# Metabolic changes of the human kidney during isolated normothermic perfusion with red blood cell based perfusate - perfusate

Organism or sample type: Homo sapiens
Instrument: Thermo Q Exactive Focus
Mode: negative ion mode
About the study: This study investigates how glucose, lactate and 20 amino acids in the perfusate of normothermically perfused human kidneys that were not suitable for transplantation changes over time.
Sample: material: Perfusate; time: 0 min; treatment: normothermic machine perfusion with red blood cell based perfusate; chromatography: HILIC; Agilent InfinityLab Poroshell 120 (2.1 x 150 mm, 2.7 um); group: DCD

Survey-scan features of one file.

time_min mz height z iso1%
3.77 134.935 4.1e4 - -
3.78 236.799 1.1e5 - -
3.78 439.969 7.1e4 - -
3.80 112.020 5.5e4 - -
3.80 157.027 3.6e4 - -
3.81 234.797 4.9e4 - -
3.81 212.839 3.6e4 - -
3.82 112.084 5.4e4 - -
3.82 233.799 7.4e4 - -
3.83 235.800 5.1e4 - -
3.83 129.056 2.6e5 - -
3.84 112.020 5.4e4 - -
3.84 134.853 4.2e4 - -
3.85 189.113 6.6e4 - -
3.86 265.821 4.7e4 - -
3.86 134.936 4.5e4 - -
3.86 497.928 3.1e4 - -
3.89 232.801 6.9e4 - -
3.89 134.854 3.7e4 - -
3.90 112.020 5.9e4 - -
3.91 152.883 1.6e5 - -
3.91 263.817 9.2e4 - -
3.91 258.821 1.3e5 - -
3.91 126.031 7.9e4 - -
3.93 232.801 6.5e4 - -
3.93 263.823 5.3e4 - -
3.93 238.796 4.1e4 - -
3.94 159.102 7.1e4 - -
3.94 112.082 5.8e4 - -
3.94 144.030 4.8e4 - -
3.94 112.019 6.1e4 - -
3.94 262.819 5.1e4 - -
3.95 167.837 4.0e4 - -
3.96 121.944 1.7e5 - -
3.97 261.822 1.6e5 - -
3.97 259.820 1.3e5 - -
3.97 257.820 1.2e5 - -
3.98 211.977 1.3e5 - -
3.98 255.822 1.1e5 - -
3.98 138.890 8.8e4 - -
3.98 260.819 7.0e4 - -
3.98 158.057 4.1e4 - -
3.98 172.073 1.6e5 - -
3.98 155.865 4.2e4 - -
3.98 105.019 3.7e4 - -
3.99 110.036 5.9e4 - -
3.99 187.097 3.2e4 - -
4.01 113.048 2.3e5 - -
4.01 157.036 7.0e4 - -
4.01 134.852 4.7e4 - -
4.02 112.020 6.4e4 - -
4.05 177.905 7.0e4 - -
4.06 153.868 6.1e4 - -
4.06 92.034 4.8e4 - -
4.06 129.019 3.5e4 - -
4.10 112.084 5.0e4 - -
4.10 134.937 4.0e4 - -
4.12 117.056 2.0e5 - -
4.12 148.970 3.2e4 - -
4.13 181.072 6.1e4 - -
4.13 260.821 3.2e4 - -
4.16 105.019 3.3e4 - -
4.20 105.019 4.2e4 - -
4.22 124.984 4.5e4 - -
4.24 201.035 5.2e4 - -
4.24 134.936 3.3e4 - -
4.25 178.051 4.1e4 - -
4.26 407.033 6.6e4 - -
4.27 235.864 3.0e4 - -
4.30 179.902 4.9e4 - -
4.31 157.976 5.6e4 - -
4.34 214.022 3.9e4 - -
4.35 189.861 1.9e5 - -
4.35 330.918 1.3e5 1 26
4.37 191.858 1.4e5 - -
4.37 81.046 6.9e4 - -
4.41 332.915 5.3e4 - -
4.41 201.906 4.6e4 - -
4.41 226.057 3.5e4 - -
4.43 304.078 3.5e4 - -
4.43 404.014 2.9e4 - -
4.43 316.889 5.0e4 - -
4.44 329.922 3.4e4 - -
4.45 134.080 4.0e4 - -
4.49 193.854 7.2e4 - -
4.50 123.056 2.1e5 - -
4.55 204.924 3.1e4 - -
4.60 127.001 1.2e5 - -
4.66 223.082 1.1e5 - -
4.68 127.001 1.4e5 - -
4.68 147.004 4.5e4 - -
4.72 103.040 1.8e5 - -
4.74 195.906 1.4e5 - -
4.74 210.088 1.4e5 - -
4.74 357.937 3.3e4 - -
4.84 89.046 3.5e4 - -
4.87 127.001 1.3e5 - -
4.87 196.903 4.1e4 - -
4.90 267.073 7.7e4 - -
4.91 192.911 5.2e4 - -
4.91 99.006 4.0e4 - -
4.91 89.002 3.7e4 - -
4.93 115.040 1.5e5 - -
4.93 176.983 3.4e4 - -
4.94 89.047 3.5e4 - -
4.96 216.880 2.1e5 - -
4.96 137.072 4.8e4 - -
4.96 220.873 4.0e4 - -
4.96 214.047 4.5e4 - -
5.00 89.002 5.3e4 - -
5.01 218.876 1.2e5 - -
5.01 126.905 4.0e4 - -
5.01 89.046 5.9e4 - -
5.01 172.958 4.5e4 - -
5.02 121.031 2.5e5 - -
5.03 105.019 4.6e4 - -
5.05 85.999 1.0e5 - -
5.11 89.002 9.8e4 - -
5.13 147.066 1.4e5 - -
5.16 89.047 1.3e5 - -
5.19 145.050 4.6e4 - -
5.20 89.001 6.8e4 - -
5.22 175.124 7.1e4 - -
5.22 333.131 3.7e4 - -
5.23 92.034 3.6e4 - -
5.24 89.047 1.6e5 - -
5.24 148.096 1.1e5 - -
5.24 89.001 1.0e5 - -
5.25 89.047 1.6e5 - -
5.25 92.034 3.8e4 - -
5.26 145.077 1.3e5 - -
5.27 89.042 3.9e4 - -
5.29 89.007 3.9e4 - -
5.29 92.034 3.6e4 - -
5.29 89.002 2.0e5 - -
5.29 191.107 4.2e4 - -
5.31 186.975 3.5e4 - -
5.32 183.934 6.0e4 - -
5.32 92.034 3.6e4 - -
5.33 89.046 2.1e5 - -
5.35 89.002 2.3e5 - -
5.35 89.048 1.3e5 - -
5.35 204.965 3.2e4 - -
5.35 162.913 3.1e4 - -
5.36 71.014 5.7e4 - -
5.36 235.120 5.8e4 - -
5.36 147.056 4.8e4 - -
5.36 292.923 3.4e4 - -
5.37 215.138 5.6e4 - -
5.39 89.002 2.4e5 - -
5.39 253.119 6.1e4 - -
5.39 163.008 4.8e4 - -
5.39 89.006 4.0e4 - -
5.40 89.002 2.2e5 - -
5.41 148.980 1.4e5 - -
5.41 89.002 2.4e5 - -
5.41 150.075 4.2e4 - -
5.42 202.041 1.0e5 - -
5.42 156.056 3.0e4 - -
5.43 89.047 2.6e5 - -
5.43 167.837 1.2e5 - -
5.43 172.030 5.4e4 - -
5.43 194.093 5.8e4 - -
5.43 258.996 4.2e4 - -
5.43 192.998 3.6e4 - -
5.43 83.025 3.1e4 - -
5.44 89.002 2.5e5 - -
5.44 129.017 8.7e4 - -
5.44 192.078 5.0e4 - -
5.45 214.946 8.1e4 - -
5.45 186.975 4.6e4 - -
5.47 89.046 2.6e5 - -
5.47 255.993 3.7e4 - -
5.48 89.002 2.2e5 - -
5.48 134.030 4.1e4 - -
5.48 185.154 3.5e4 - -
5.48 275.026 3.0e4 - -
5.48 89.002 2.5e5 - -
5.48 187.001 4.1e4 - -
5.49 92.034 4.1e4 - -
5.49 135.031 3.5e4 - -
5.49 140.009 3.0e4 - -
5.50 188.949 1.8e5 - -
5.51 161.913 2.6e5 - -
5.51 213.186 3.7e4 - -
5.51 179.034 3.4e4 - -
5.51 189.046 2.4e5 - -
5.51 349.074 2.1e5 - -
5.51 115.921 1.0e5 - -
5.51 257.239 4.8e4 - -
5.52 221.012 1.1e5 - -
5.52 71.014 5.5e4 - -
5.52 239.103 5.1e4 - -
5.52 135.027 1.5e5 - -
5.53 174.040 5.9e4 - -
5.53 319.152 4.5e4 - -
5.53 289.985 3.4e4 - -
5.53 91.031 3.4e4 - -
5.54 115.021 2.6e5 - -
5.54 174.002 2.2e5 - -
5.54 150.112 3.7e4 - -
5.55 181.060 4.4e4 - -
5.55 217.854 3.5e4 - -
5.55 248.080 3.4e4 - -
5.55 276.135 4.6e4 - -
5.56 89.042 5.4e4 - -
5.57 105.019 4.7e4 - -
5.57 211.008 3.6e4 - -
5.57 125.001 1.1e5 - -
5.57 270.975 5.9e4 - -
5.58 89.046 2.6e5 - -
5.58 313.051 6.3e4 - -
5.59 89.002 2.7e5 - -
5.59 243.968 6.2e4 - -
5.59 925.705 4.3e4 - -
5.59 89.047 2.2e5 - -
5.59 287.989 7.7e4 - -
5.59 71.014 6.5e4 - -
5.59 346.944 3.7e4 - -
5.59 212.008 3.1e4 - -
5.60 180.059 2.2e5 - -
5.60 89.001 1.9e5 - -
5.60 373.963 2.9e4 - -
5.60 126.998 4.3e4 - -
5.60 381.047 3.4e4 - -
5.61 217.012 8.6e4 - -
5.61 92.034 4.0e4 - -
5.64 89.002 2.6e5 - -
5.64 151.061 3.4e4 - -
5.64 89.047 2.7e5 - -
5.64 89.042 4.8e4 - -
5.64 92.034 3.8e4 - -
5.65 91.031 3.3e4 - -
5.65 241.030 3.2e4 - -
5.66 151.042 3.8e4 - -
5.66 162.957 3.0e4 - -
5.67 213.004 9.3e4 - -
5.67 161.072 4.7e4 - -
5.67 392.959 3.5e4 - -
5.68 89.001 2.7e5 - -
5.68 89.048 1.6e5 - -
5.68 270.091 1.0e5 - -
5.68 186.972 4.5e4 - -
5.69 89.002 2.6e5 - -
5.69 205.052 5.1e4 - -
5.69 89.006 4.7e4 - -
5.69 315.254 4.5e4 - -
5.69 278.076 7.6e4 - -
5.69 114.024 5.6e4 - -
5.70 89.047 2.4e5 - -
5.70 89.007 3.7e4 - -
5.71 133.031 1.3e5 - -
5.71 251.115 6.9e4 - -
5.72 89.048 2.1e5 - -
5.72 89.002 2.3e5 - -
5.72 186.923 3.9e4 - -
5.72 378.106 3.4e4 - -
5.73 194.993 3.2e4 - -
5.73 135.031 3.0e4 - -
5.75 373.061 7.2e4 - -
5.75 132.035 3.5e4 - -
5.75 149.108 2.5e5 - -
5.75 89.047 1.8e5 - -
5.75 162.982 6.4e4 - -
5.75 89.006 4.4e4 - -
5.75 186.973 4.2e4 - -
5.75 89.043 3.4e4 - -
5.76 89.002 2.4e5 - -
5.76 276.077 1.8e5 - -
5.78 135.093 7.0e4 - -
5.79 89.046 2.2e5 - -
5.79 228.205 4.8e4 - -
5.80 89.042 4.3e4 - -
5.80 89.003 2.0e5 - -
5.80 209.129 3.5e4 - -
5.81 216.853 1.4e5 - -
5.81 105.019 3.9e4 - -
5.82 183.097 5.5e4 - -
5.82 92.034 3.8e4 - -
5.82 89.046 2.1e5 - -
5.82 164.091 5.1e4 - -
5.83 71.014 6.0e4 - -
5.84 89.001 1.8e5 - -
5.84 188.049 4.5e4 - -
5.84 248.080 3.7e4 - -
5.85 89.047 2.1e5 - -
5.85 297.079 6.6e4 - -
5.86 180.078 5.7e4 - -
5.86 89.002 1.9e5 - -
5.86 92.034 3.8e4 - -
5.87 221.104 2.0e5 - -
5.87 167.837 1.6e5 - -
5.87 89.042 4.7e4 - -
5.90 89.047 1.6e5 - -
5.91 89.002 1.8e5 - -
5.93 89.047 1.8e5 - -
5.93 169.834 1.7e5 - -
5.93 92.034 4.2e4 - -
5.95 89.006 3.4e4 - -
5.96 224.104 3.6e4 - -
5.97 118.927 3.6e4 - -
5.99 89.002 1.6e5 - -
5.99 146.025 6.2e4 - -
6.02 89.001 1.3e5 - -
6.02 171.831 1.0e5 - -
6.02 92.034 3.7e4 - -
6.02 183.027 3.1e4 - -
6.03 89.046 1.5e5 - -
6.03 282.033 4.0e4 - -
6.04 89.002 1.4e5 - -
6.04 71.014 5.7e4 - -
6.04 285.270 3.1e4 - -
6.05 92.034 4.0e4 - -
6.09 92.034 3.5e4 - -
6.09 89.047 1.5e5 - -
6.10 160.954 8.6e4 - -
6.10 131.061 4.5e4 - -
6.12 89.046 1.3e5 - -
6.12 367.105 5.1e4 - -
6.12 173.829 3.1e4 - -
6.15 89.001 1.3e5 - -
6.15 92.034 4.0e4 - -
6.22 89.002 1.2e5 - -
6.25 157.011 8.5e4 - -
6.29 89.047 1.0e5 - -
6.30 89.002 1.1e5 - -
6.36 89.046 8.4e4 - -
6.41 155.874 4.3e4 - -
6.42 89.047 9.1e4 - -
6.44 89.001 8.2e4 - -
6.44 89.046 8.1e4 - -
6.46 89.047 7.1e4 - -
6.50 89.002 8.1e4 - -
6.50 116.010 5.7e4 - -
6.54 89.047 7.5e4 - -
6.63 161.935 3.3e4 - -
6.65 207.089 3.0e4 - -
6.68 245.895 2.4e5 - -
6.70 247.892 3.6e4 - -
6.71 89.001 6.5e4 - -
6.71 171.947 3.1e4 - -
6.76 89.047 6.5e4 - -
6.81 103.040 1.4e5 - -
6.85 89.047 6.0e4 - -
6.86 176.983 3.4e4 - -
6.87 96.986 8.3e4 - -
6.87 89.002 5.9e4 - -
6.92 89.002 4.9e4 - -
6.94 89.047 5.1e4 - -
7.06 554.346 4.4e4 - -
7.07 89.047 3.7e4 - -
7.11 187.051 3.0e4 - -
7.16 71.014 9.2e4 - -
7.24 284.117 3.5e4 - -
7.25 373.061 6.6e4 - -
7.25 278.077 6.0e4 - -
7.25 89.002 3.1e4 - -
7.28 89.047 3.4e4 - -
7.31 382.955 5.0e4 - -
7.34 297.079 5.2e4 - -
7.34 143.991 4.3e4 - -
7.35 163.840 1.5e5 - -
7.35 135.045 4.5e4 - -
7.37 119.069 3.1e4 - -
7.39 74.033 4.0e4 - -
7.39 107.016 3.3e4 - -
7.40 105.017 5.1e4 - -
7.41 165.837 1.5e5 - -
7.41 304.977 3.9e4 - -
7.45 181.061 6.2e4 - -
7.46 283.029 1.8e5 - -
7.48 190.859 8.9e4 - -
7.50 140.986 8.3e4 - -
7.50 181.061 8.0e4 - -
7.51 457.136 4.3e4 - -
7.51 448.131 3.4e4 - -
7.52 119.069 3.4e4 - -
7.53 127.001 2.5e5 - -
7.53 346.025 7.8e4 - -
7.53 319.006 7.1e4 - -
7.53 237.014 3.4e4 - -
7.54 217.878 4.1e4 - -
7.56 116.972 5.8e4 - -
7.56 332.084 1.1e5 - -
7.56 104.021 3.1e4 - -
7.56 321.003 2.9e4 - -
7.58 71.014 2.0e5 - -
7.59 119.000 3.2e4 - -
7.60 279.981 9.3e4 1 22
7.60 282.033 5.5e4 - -
7.64 218.033 1.6e5 - -
7.65 368.108 1.1e5 - -
7.65 226.065 4.5e4 - -
7.65 381.101 4.3e4 - -
7.67 192.856 6.4e4 - -
7.67 366.108 2.1e5 - -
7.67 463.093 5.6e4 - -
7.68 205.052 7.0e4 - -
7.69 119.000 3.5e4 - -
7.71 224.073 1.3e5 - -
